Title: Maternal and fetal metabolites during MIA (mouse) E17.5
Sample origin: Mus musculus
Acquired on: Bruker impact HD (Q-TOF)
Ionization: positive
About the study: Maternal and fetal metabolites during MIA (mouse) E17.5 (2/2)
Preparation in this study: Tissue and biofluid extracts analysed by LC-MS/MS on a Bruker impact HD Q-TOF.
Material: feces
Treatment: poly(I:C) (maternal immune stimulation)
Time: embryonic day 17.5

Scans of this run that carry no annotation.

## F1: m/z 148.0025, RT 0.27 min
77.894 7.5
84.042 5.8
90.119 6.0
102.049 13.9
130.051 40.0
130.088 9.7
148.005 100.0

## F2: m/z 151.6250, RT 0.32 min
84.079 46.2
89.057 18.7
90.067 18.7
91.089 24.0
105.050 30.4
110.036 18.7
114.128 35.1
124.064 22.8
128.018 100.0
135.032 30.4
137.021 20.5
141.116 23.4
146.029 48.0
148.029 22.2

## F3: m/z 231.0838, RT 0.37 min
85.032 13.5
113.037 10.6
114.065 15.2
128.072 14.9
158.998 10.6
160.059 8.9
168.100 10.6
185.099 12.9
194.085 19.2
205.001 9.5
211.092 10.0
213.126 16.9
214.069 13.2
231.085 100.0

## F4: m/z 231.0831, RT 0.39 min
89.097 4.7
107.020 8.3
123.083 7.1
123.156 6.2
131.993 6.4
132.075 6.9
140.072 4.5
149.078 6.8
185.011 5.7
188.063 4.9
208.069 8.1
212.098 5.7
214.103 4.7
231.084 100.0

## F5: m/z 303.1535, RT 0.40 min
99.046 16.8
114.065 15.3
130.063 14.2
144.014 12.7
163.037 13.3
166.074 14.7
176.072 13.3
194.080 22.7
238.110 11.8
243.130 12.4
249.061 13.6
250.108 16.8
301.152 13.9
303.157 100.0

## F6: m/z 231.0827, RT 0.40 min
84.045 4.8
86.098 4.0
100.074 6.8
118.083 4.1
126.088 5.8
136.036 5.8
150.026 5.0
170.042 6.8
178.124 6.8
186.073 5.8
195.049 4.5
212.096 5.8
218.072 4.1
231.084 100.0

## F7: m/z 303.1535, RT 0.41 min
84.078 62.5
99.045 100.0
116.069 62.5
147.112 76.6
150.093 60.9
155.081 57.8
179.064 57.8
188.091 90.7
236.097 70.3
238.105 70.3
250.104 76.6
257.118 98.4
269.127 59.4
286.139 62.5

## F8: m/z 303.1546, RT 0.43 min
113.040 13.3
116.071 23.4
137.046 17.6
147.113 22.3
150.968 18.0
211.021 13.3
212.085 13.7
249.971 14.8
255.084 17.6
284.076 13.7
287.125 20.3
288.104 13.3
301.139 15.2
303.153 100.0

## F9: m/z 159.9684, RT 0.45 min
97.968 20.6
98.010 15.6
103.025 6.6
113.119 14.8
113.961 29.2
128.073 8.9
130.968 4.7
131.961 8.6
141.961 23.7
144.069 13.6
146.948 11.3
159.966 100.0

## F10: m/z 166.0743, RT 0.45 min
84.959 9.2
95.017 7.5
118.937 4.4
120.080 32.0
121.084 6.4
123.045 15.2
124.073 4.5
125.986 7.0
131.049 6.1
132.955 4.7
136.957 11.1
143.994 9.8
162.009 6.1
166.072 100.0

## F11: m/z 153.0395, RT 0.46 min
99.002 6.7
117.010 9.1
124.007 7.4
124.065 4.9
126.048 10.2
128.042 7.4
136.020 12.3
136.043 8.4
136.071 8.8
139.031 12.6
153.041 100.0

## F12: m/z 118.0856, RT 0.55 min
97.028 6.8
118.084 100.0

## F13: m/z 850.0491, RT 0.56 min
230.112 5.2
273.099 5.1
359.939 8.0
465.967 5.2
543.952 7.9
557.043 5.8
636.991 4.5
675.990 6.9
683.205 4.5
693.972 4.5
707.079 4.7
807.998 100.0
809.024 12.0
850.045 25.3

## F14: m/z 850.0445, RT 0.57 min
175.987 5.3
255.096 5.3
326.081 5.1
421.170 5.3
563.986 7.4
583.972 6.4
655.999 5.9
675.989 12.2
695.992 11.2
807.810 5.3
807.915 11.2
807.997 100.0
809.005 27.7
850.050 35.0

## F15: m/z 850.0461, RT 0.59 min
126.089 5.5
256.964 6.0
271.081 6.0
371.981 5.2
543.966 6.2
613.439 7.1
655.983 6.6
675.983 8.9
694.003 5.5
779.326 6.0
807.899 6.8
808.000 100.0
809.003 46.1
850.052 45.9

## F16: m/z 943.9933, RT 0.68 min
240.027 11.6
454.356 7.7
477.974 8.2
481.926 10.5
528.917 8.5
541.968 8.0
655.169 8.0
698.855 6.8
700.944 6.8
761.028 9.7
773.999 11.9
799.320 7.1
839.001 11.9
943.987 100.0

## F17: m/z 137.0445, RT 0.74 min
126.974 13.7
137.046 100.0

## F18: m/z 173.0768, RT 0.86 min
84.961 21.8
92.966 8.5
125.983 8.9
131.001 8.1
138.995 10.1
141.025 14.1
143.959 12.5
144.101 11.3
150.008 12.5
159.970 10.5
160.086 8.5
162.010 15.7
163.963 10.5
173.077 100.0

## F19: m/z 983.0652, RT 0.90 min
233.987 6.9
259.078 6.5
305.041 7.3
409.485 6.2
501.970 6.5
505.587 7.9
511.981 7.9
533.151 6.5
677.977 8.1
789.985 10.3
841.951 8.1
856.039 6.7
922.002 100.0
923.018 23.4

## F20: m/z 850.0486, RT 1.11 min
150.067 5.0
175.991 6.0
234.962 4.1
245.937 4.3
452.946 4.4
543.955 7.9
563.967 15.0
655.955 5.0
675.993 6.5
676.959 4.4
694.016 6.6
807.999 100.0
808.999 11.9
850.044 22.5

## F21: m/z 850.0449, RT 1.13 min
249.835 4.3
596.969 4.2
655.973 5.4
675.908 4.3
675.977 14.9
676.150 4.3
676.980 5.6
781.951 4.3
807.999 100.0
809.004 14.4
850.057 28.1

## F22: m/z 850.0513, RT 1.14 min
248.916 5.6
451.951 4.4
563.964 4.0
675.988 5.3
808.005 100.0
809.007 19.3
850.049 35.8

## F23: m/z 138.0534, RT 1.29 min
90.947 8.0
94.063 11.1
97.969 15.1
106.043 8.5
121.064 10.1
138.055 100.0

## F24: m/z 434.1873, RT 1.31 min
112.111 7.4
127.088 7.9
153.942 7.9
155.058 7.7
169.097 8.4
208.957 7.4
219.050 7.2
254.965 8.4
257.206 9.1
271.090 6.5
389.200 6.7
392.163 8.4
413.115 7.2
434.189 100.0

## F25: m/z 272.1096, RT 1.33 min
121.990 8.4
124.072 11.0
130.085 8.7
139.046 11.9
140.070 9.9
157.050 13.7
160.124 10.7
176.997 10.2
183.061 11.6
201.071 9.0
210.074 8.4
254.031 10.4
258.994 10.7
272.113 100.0

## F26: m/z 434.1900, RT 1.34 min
127.083 5.3
153.106 3.9
169.097 8.8
183.114 5.2
201.070 11.5
202.077 3.9
204.148 4.0
215.086 4.2
267.191 3.9
289.168 3.8
392.176 6.9
416.180 6.4
424.710 4.0
434.190 100.0

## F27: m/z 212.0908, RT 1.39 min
84.087 18.8
113.063 12.2
118.846 11.4
123.039 26.2
137.011 11.8
141.048 12.7
147.108 11.4
151.085 10.9
159.047 14.0
173.099 14.4
174.969 13.1
183.076 21.0
194.095 12.7
212.088 100.0

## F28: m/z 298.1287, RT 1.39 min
148.072 50.6
166.081 29.2
180.094 25.6
190.086 39.3
192.027 37.5
235.116 33.3
237.162 35.1
263.103 29.2
279.092 27.4
280.112 37.5
296.110 33.3
296.139 57.2
296.182 26.2
298.128 100.0

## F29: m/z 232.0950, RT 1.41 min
84.080 29.1
86.095 17.0
96.044 43.9
115.038 21.4
119.048 23.6
126.091 26.4
136.987 20.9
137.059 34.6
138.061 20.3
144.986 20.3
151.017 19.8
165.052 33.0
216.081 18.7
232.097 100.0

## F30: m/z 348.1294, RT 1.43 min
84.082 9.3
131.084 6.6
138.041 6.5
150.054 6.4
176.077 20.1
188.080 22.2
216.078 9.6
277.091 9.0
288.119 6.5
303.110 32.3
329.133 6.6
346.156 35.9
346.204 8.9
348.129 100.0
